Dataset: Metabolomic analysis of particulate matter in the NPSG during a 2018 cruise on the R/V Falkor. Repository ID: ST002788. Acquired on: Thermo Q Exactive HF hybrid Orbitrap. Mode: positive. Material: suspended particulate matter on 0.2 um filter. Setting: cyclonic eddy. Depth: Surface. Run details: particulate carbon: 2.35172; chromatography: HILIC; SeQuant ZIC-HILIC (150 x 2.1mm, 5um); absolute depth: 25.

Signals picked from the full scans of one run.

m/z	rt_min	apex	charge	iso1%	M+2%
599.022	9.13	3.6e4	-	-	-
312.547	9.15	2.0e5	-	-	-
421.549	9.15	1.3e5	1	45	-
472.556	9.15	1.2e5	-	-	-
500.054	9.15	7.4e4	-	-	-
148.061	9.15	6.4e4	-	-	-
601.069	9.15	4.3e4	-	-	-
418.554	9.16	2.7e5	-	-	-
169.028	9.16	1.2e5	-	-	-
452.045	9.16	1.2e5	-	-	-
708.074	9.16	9.7e4	-	-	-
525.559	9.16	5.0e4	-	-	-
148.087	9.16	4.1e4	-	-	-
186.160	9.18	3.3e5	-	-	-
94.546	9.18	2.6e5	-	-	-
122.072	9.18	1.7e5	-	-	-
71.038	9.18	1.4e5	-	-	-
88.064	9.18	1.3e5	-	-	-
314.544	9.18	7.5e4	-	-	-
105.091	9.18	6.0e4	-	-	-
710.570	9.18	5.5e4	-	-	-
60.082	9.19	3.0e5	-	-	-
105.104	9.19	2.8e5	-	-	-
365.550	9.19	2.1e5	-	-	-
714.566	9.19	1.6e5	1	62	48
443.058	9.19	1.1e5	-	-	-
471.557	9.19	1.0e5	-	-	-
394.048	9.19	1.0e5	-	-	-
172.007	9.19	9.4e4	-	-	-
363.553	9.19	8.9e4	-	-	-
446.552	9.19	5.8e4	-	-	-
124.007	9.19	5.8e4	-	-	-
227.284	9.19	5.6e4	-	-	-
869.080	9.19	5.5e4	-	-	-
103.834	9.19	5.2e4	-	-	-
550.562	9.19	4.8e4	-	-	-
236.987	9.19	4.3e4	-	-	-
360.507	9.19	4.0e4	-	-	-
872.076	9.21	3.1e5	-	-	-
606.062	9.21	3.1e5	-	-	-
419.552	9.21	2.9e5	-	-	-
195.010	9.21	2.8e5	-	-	-
662.061	9.21	2.6e5	-	-	-
656.070	9.21	2.2e5	-	-	-
417.555	9.21	2.1e5	-	-	-
289.041	9.21	2.0e5	-	-	-
311.549	9.21	2.0e5	-	-	-
604.065	9.21	1.8e5	-	-	-
603.066	9.21	1.8e5	-	-	-
712.569	9.21	1.6e5	-	-	-
505.048	9.21	1.6e5	-	-	-
232.044	9.21	1.3e5	-	-	-
664.058	9.21	1.2e5	-	-	-
170.010	9.21	1.1e5	-	-	-
552.560	9.21	1.1e5	-	-	-
554.557	9.21	1.0e5	-	-	-
558.051	9.21	8.7e4	-	-	-
100.112	9.21	7.9e4	-	-	-
654.072	9.21	6.7e4	-	-	-
474.553	9.21	6.6e4	-	-	-
714.032	9.21	6.4e4	-	-	-
548.066	9.21	5.7e4	-	-	-
821.070	9.21	5.7e4	-	-	-
580.558	9.21	5.6e4	-	-	-
666.054	9.21	5.4e4	-	-	-
823.066	9.21	5.0e4	-	-	-
760.028	9.21	4.7e4	-	-	-
141.067	9.21	4.6e4	-	-	-
291.038	9.21	4.4e4	-	-	-
213.149	9.21	4.3e4	-	-	-
399.041	9.21	3.9e4	-	-	-
253.141	9.21	3.7e4	-	-	-
420.550	9.22	2.0e5	-	-	-
549.065	9.22	1.7e5	-	-	-
364.552	9.22	1.5e5	-	-	-
713.567	9.22	1.4e5	-	-	-
870.080	9.22	1.3e5	-	-	-
416.556	9.22	1.1e5	-	-	-
367.547	9.22	9.8e4	-	-	-
473.554	9.22	9.8e4	-	-	-
711.570	9.22	9.1e4	-	-	-
73.035	9.22	7.9e4	-	-	-
234.041	9.22	7.2e4	-	-	-
872.573	9.22	7.1e4	1	81	107
95.546	9.22	4.8e4	-	-	-
475.551	9.22	4.1e4	-	-	-
141.001	9.22	4.0e4	-	-	-
871.078	9.24	2.2e5	-	-	-
341.045	9.24	1.7e5	-	-	-
184.145	9.24	1.4e5	-	-	-
90.092	9.24	1.2e5	-	-	-
449.048	9.24	1.0e5	-	-	-
140.107	9.24	9.7e4	-	-	-
611.054	9.24	8.0e4	-	-	-
167.958	9.24	4.0e4	-	-	-
196.067	9.24	3.9e4	-	-	-
817.076	9.24	3.7e4	-	-	-
344.041	9.26	2.6e5	-	-	-
397.045	9.26	1.5e5	-	-	-
366.549	9.26	1.4e5	-	-	-
555.555	9.26	6.8e4	-	-	-
161.063	9.26	5.5e4	-	-	-
343.042	9.26	4.4e4	-	-	-
286.045	9.26	4.1e4	-	-	-
131.118	9.27	1.3e5	-	-	-
313.545	9.27	1.2e5	-	-	-
86.097	9.27	1.2e5	-	-	-
172.145	9.27	1.1e5	-	-	-
144.113	9.27	9.6e4	-	-	-
134.118	9.27	9.5e4	-	-	-
551.561	9.27	8.4e4	-	-	-
761.027	9.27	5.2e4	-	-	-
359.509	9.27	3.8e4	-	-	-
109.076	9.29	2.5e5	-	-	-
126.103	9.29	2.4e5	-	-	-
337.051	9.29	2.0e5	-	-	-
110.060	9.29	1.6e5	-	-	-
138.103	9.29	9.6e4	-	-	-
79.022	9.29	8.4e4	-	-	-
117.103	9.29	8.0e4	-	-	-
107.053	9.29	7.0e4	-	-	-
91.543	9.29	5.1e4	-	-	-
128.983	9.29	5.1e4	-	-	-
73.077	9.30	2.8e5	-	-	-
231.134	9.30	2.0e5	-	-	-
151.087	9.30	1.8e5	-	-	-
553.558	9.30	1.3e5	-	-	-
85.077	9.30	1.2e5	-	-	-
170.140	9.30	9.3e4	-	-	-
88.088	9.30	7.8e4	-	-	-
99.092	9.30	6.8e4	-	-	-
498.057	9.30	6.3e4	-	-	-
200.140	9.30	6.0e4	-	-	-
153.114	9.30	6.0e4	-	-	-
170.129	9.30	4.7e4	-	-	-
128.118	9.32	1.6e5	-	-	-
114.103	9.32	1.3e5	-	-	-
112.087	9.32	9.7e4	-	-	-
113.071	9.32	4.7e4	-	-	-
578.563	9.32	3.9e4	-	-	-
132.077	9.33	2.0e5	-	-	-
187.108	9.33	1.1e5	-	-	-
121.076	9.33	9.0e4	-	-	-
819.073	9.33	8.1e4	-	-	-
121.089	9.33	6.5e4	-	-	-
139.098	9.33	5.6e4	-	-	-
122.547	9.33	4.9e4	-	-	-
180.073	9.33	4.7e4	-	-	-
346.038	9.33	4.4e4	-	-	-
716.025	9.35	2.8e5	-	-	-
720.019	9.35	2.5e5	-	-	-
86.072	9.35	2.0e5	-	-	-
207.984	9.35	1.8e5	-	-	-
345.003	9.35	1.4e5	-	-	-
341.009	9.35	9.9e4	-	-	-
209.981	9.35	8.1e4	-	-	-
470.559	9.35	5.6e4	-	-	-
601.018	9.35	5.3e4	-	-	-
181.999	9.35	5.3e4	-	-	-
76.027	9.35	4.6e4	-	-	-
111.039	9.36	9.6e4	-	-	-
127.098	9.36	6.3e4	-	-	-
184.968	9.36	6.2e4	-	-	-
182.970	9.36	5.7e4	-	-	-
600.020	9.36	5.0e4	-	-	-
71.061	9.36	3.9e4	-	-	-
60.058	9.38	2.3e5	-	-	-
205.986	9.38	1.8e5	-	-	-
221.957	9.38	4.1e4	-	-	-
178.123	9.38	3.7e4	-	-	-
166.957	9.39	2.9e5	-	-	-
209.987	9.39	1.5e5	-	-	-
174.995	9.39	1.3e5	-	-	-
211.984	9.39	1.2e5	-	-	-
168.954	9.39	1.1e5	-	-	-
185.981	9.39	7.1e4	-	-	-
217.963	9.39	4.6e4	-	-	-
136.022	9.39	4.1e4	-	-	-
156.978	9.41	2.8e5	-	-	-
164.960	9.41	2.3e5	-	-	-
158.981	9.41	2.2e5	-	-	-
183.984	9.41	1.3e5	-	-	-
181.986	9.41	1.3e5	-	-	-
219.960	9.41	5.6e4	-	-	-
176.992	9.41	5.1e4	-	-	-
130.980	9.42	4.4e4	-	-	-
133.968	9.42	4.2e4	-	-	-
166.144	9.42	4.0e4	-	-	-
293.931	9.44	5.7e4	-	-	-
174.988	9.46	1.5e5	-	-	-
162.076	9.46	9.6e4	-	-	-
275.135	9.46	5.2e4	-	-	-
95.049	9.47	3.9e4	-	-	-
347.145	9.49	1.8e5	-	-	-
168.961	9.49	1.5e5	-	-	-
117.955	9.49	9.6e4	-	-	-
102.055	9.49	4.4e4	-	-	-
83.536	9.49	3.9e4	-	-	-
115.958	9.50	2.6e5	-	-	-
287.932	9.50	2.5e5	1	27	-
200.008	9.50	1.9e5	-	-	-
200.962	9.50	1.4e5	-	-	-
170.958	9.50	9.4e4	-	-	-
293.923	9.50	7.5e4	-	-	-
250.907	9.50	5.1e4	-	-	-
385.850	9.50	5.1e4	-	-	-
263.933	9.50	4.4e4	-	-	-
158.081	9.50	4.0e4	-	-	-
234.929	9.50	3.8e4	-	-	-
352.160	9.50	3.7e4	-	-	-
120.066	9.52	2.2e5	-	-	-
198.965	9.52	1.7e5	-	-	-
296.882	9.52	9.0e4	-	-	-
157.939	9.52	8.6e4	-	-	-
277.953	9.52	6.8e4	-	-	-
252.904	9.52	6.0e4	-	-	-
265.930	9.52	5.7e4	-	-	-
383.852	9.52	5.5e4	-	-	-
236.927	9.52	4.4e4	-	-	-
266.914	9.52	4.2e4	-	-	-
316.056	9.52	4.0e4	-	-	-
301.906	9.52	3.9e4	-	-	-
294.885	9.53	1.1e5	-	-	-
185.031	9.53	1.0e5	-	-	-
159.936	9.53	7.5e4	-	-	-
292.888	9.53	7.3e4	-	-	-
163.012	9.53	4.2e4	-	-	-
192.087	9.53	4.1e4	-	-	-
189.028	9.53	3.8e4	-	-	-
348.071	9.55	3.2e5	1	14	-
142.007	9.55	2.8e5	-	-	-
99.980	9.55	2.1e5	-	-	-
186.028	9.55	1.9e5	-	-	-
117.991	9.55	1.3e5	-	-	-
145.001	9.55	1.1e5	-	-	-
257.990	9.55	1.0e5	-	-	-
210.076	9.55	1.0e5	-	-	-
259.987	9.55	9.8e4	-	-	-
101.978	9.55	7.0e4	-	-	-
218.960	9.55	6.5e4	-	-	-
216.963	9.55	6.4e4	-	-	-
119.988	9.55	5.8e4	-	-	-
224.995	9.55	4.8e4	-	-	-
198.997	9.56	3.3e5	-	-	-
200.994	9.56	1.9e5	-	-	-
129.066	9.56	1.3e5	-	-	-
144.004	9.56	1.1e5	-	-	-
242.021	9.56	8.7e4	-	-	-
199.997	9.56	5.9e4	-	-	-
214.975	9.56	5.7e4	-	-	-
242.987	9.56	5.5e4	-	-	-
214.107	9.56	5.5e4	-	-	-
294.155	9.56	5.3e4	-	-	-
241.004	9.56	5.1e4	-	-	-
180.052	9.56	4.0e4	-	-	-
148.043	9.58	2.1e5	-	-	-
194.078	9.58	9.4e4	-	-	-
139.973	9.58	8.1e4	-	-	-
197.096	9.58	7.0e4	-	-	-
180.999	9.58	5.9e4	-	-	-
207.029	9.58	5.6e4	-	-	-
149.133	9.58	4.3e4	-	-	-
343.054	9.58	4.1e4	-	-	-
198.149	9.58	3.7e4	-	-	-
118.123	9.58	3.7e4	-	-	-
110.072	9.59	2.7e5	-	-	-
220.118	9.59	1.5e5	-	-	-
240.023	9.59	1.5e5	-	-	-
124.038	9.59	1.4e5	-	-	-
218.139	9.59	1.3e5	-	-	-
167.071	9.59	1.1e5	-	-	-
250.129	9.59	1.1e5	-	-	-
132.066	9.59	9.1e4	-	-	-
314.002	9.59	6.9e4	-	-	-
142.002	9.59	6.8e4	-	-	-
95.050	9.59	6.7e4	-	-	-
340.036	9.59	6.4e4	-	-	-
218.103	9.59	6.0e4	-	-	-
172.116	9.59	4.4e4	-	-	-
119.069	9.59	4.1e4	-	-	-
239.022	9.61	2.5e5	-	-	-
148.106	9.61	1.2e5	-	-	-
241.019	9.61	1.0e5	-	-	-
231.983	9.61	6.1e4	-	-	-
152.082	9.61	4.1e4	-	-	-
114.103	9.62	3.7e4	-	-	-
203.092	9.64	6.0e4	-	-	-
113.071	9.64	4.9e4	-	-	-
88.040	9.64	4.7e4	-	-	-
143.011	9.64	4.2e4	-	-	-
85.065	9.67	5.7e4	-	-	-
195.069	9.67	3.8e4	-	-	-
225.021	9.69	3.4e5	-	-	-
313.000	9.69	2.5e5	-	-	-
269.011	9.69	1.5e5	1	28	29
146.081	9.69	1.3e5	-	-	-
165.051	9.69	1.2e5	-	-	-
274.165	9.69	9.9e4	-	-	-
358.197	9.69	9.7e4	-	-	-
226.021	9.69	9.5e4	-	-	-
201.039	9.69	8.3e4	-	-	-
288.035	9.69	8.1e4	-	-	-
189.076	9.69	6.9e4	-	-	-
229.010	9.69	5.5e4	-	-	-
187.144	9.69	5.3e4	-	-	-
111.040	9.69	4.6e4	-	-	-
396.971	9.69	4.3e4	-	-	-
148.004	9.70	8.7e4	-	-	-
280.139	9.70	5.6e4	-	-	-
140.082	9.70	4.0e4	-	-	-
112.087	9.70	4.0e4	-	-	-
96.089	9.70	3.9e4	-	-	-
189.018	9.72	1.6e5	-	-	-
130.047	9.72	1.5e5	-	-	-
155.070	9.72	1.5e5	-	-	-
292.139	9.72	6.0e4	-	-	-
216.086	9.72	5.4e4	-	-	-
226.108	9.72	4.3e4	-	-	-
332.170	9.72	3.8e4	-	-	-
143.055	9.72	3.6e4	-	-	-
140.004	9.73	2.1e5	-	-	-
83.015	9.73	2.1e5	-	-	-
158.015	9.73	1.8e5	-	-	-
181.086	9.73	1.2e5	-	-	-
138.028	9.73	6.2e4	-	-	-
98.069	9.73	6.1e4	-	-	-
223.987	9.73	5.6e4	-	-	-
167.143	9.73	5.1e4	-	-	-
227.091	9.73	4.8e4	-	-	-
325.201	9.73	4.8e4	-	-	-
299.185	9.73	4.3e4	-	-	-
139.087	9.73	4.1e4	-	-	-
199.006	9.73	3.8e4	-	-	-
246.022	9.73	3.8e4	-	-	-
228.160	9.73	3.7e4	-	-	-
239.139	9.75	1.8e5	-	-	-
185.081	9.75	1.3e5	-	-	-
250.111	9.75	8.7e4	-	-	-
160.013	9.75	5.5e4	-	-	-
153.128	9.75	4.9e4	-	-	-
184.108	9.75	4.9e4	-	-	-
165.114	9.75	4.6e4	-	-	-
152.082	9.75	4.5e4	-	-	-
94.546	9.76	2.6e5	-	-	-
119.086	9.76	1.2e5	-	-	-
185.117	9.76	1.0e5	-	-	-
255.123	9.76	9.2e4	-	-	-
174.113	9.76	7.8e4	-	-	-
314.998	9.76	7.4e4	-	-	-
225.149	9.76	5.7e4	-	-	-
420.259	9.76	5.7e4	-	-	-
231.123	9.76	5.2e4	-	-	-
257.102	9.78	5.2e4	-	-	-
237.987	9.79	1.6e5	-	-	-
110.027	9.79	3.8e4	-	-	-
234.134	9.81	1.7e5	-	-	-
276.144	9.81	1.3e5	-	-	-
182.045	9.81	1.3e5	-	-	-
246.170	9.81	1.0e5	-	-	-
238.988	9.81	7.4e4	-	-	-
173.081	9.81	6.6e4	-	-	-
315.180	9.81	5.2e4	-	-	-
224.128	9.81	4.4e4	-	-	-
248.149	9.82	1.7e5	-	-	-
239.985	9.82	7.9e4	-	-	-
295.191	9.82	4.7e4	-	-	-
198.149	9.82	4.6e4	-	-	-
97.040	9.82	4.4e4	-	-	-
128.082	9.82	3.8e4	-	-	-
192.069	9.85	1.0e5	-	-	-
102.055	9.85	9.9e4	-	-	-
302.196	9.85	6.2e4	-	-	-
188.092	9.85	5.7e4	-	-	-
245.139	9.85	5.1e4	-	-	-
310.310	9.85	3.7e4	-	-	-
99.045	9.88	2.7e5	-	-	-
125.060	9.88	2.0e5	-	-	-
123.117	9.88	1.6e5	-	-	-
126.041	9.88	1.6e5	-	-	-
105.070	9.88	1.1e5	-	-	-
244.155	9.88	9.0e4	-	-	-
85.029	9.88	8.7e4	-	-	-
121.065	9.88	8.1e4	-	-	-
169.122	9.88	7.7e4	-	-	-
408.223	9.88	7.4e4	-	-	-
153.074	9.88	7.0e4	-	-	-
338.217	9.88	6.1e4	-	-	-
177.091	9.88	6.0e4	-	-	-
184.105	9.88	4.6e4	-	-	-
272.150	9.88	4.5e4	-	-	-
352.233	9.88	4.4e4	-	-	-
244.191	9.88	4.2e4	-	-	-
101.071	9.90	2.6e5	-	-	-
210.072	9.90	2.5e5	-	-	-
171.076	9.90	2.5e5	-	-	-
211.133	9.90	2.4e5	-	-	-
155.107	9.90	2.0e5	-	-	-
291.069	9.90	1.7e5	-	-	-
202.108	9.90	1.4e5	-	-	-
322.186	9.90	1.4e5	-	-	-
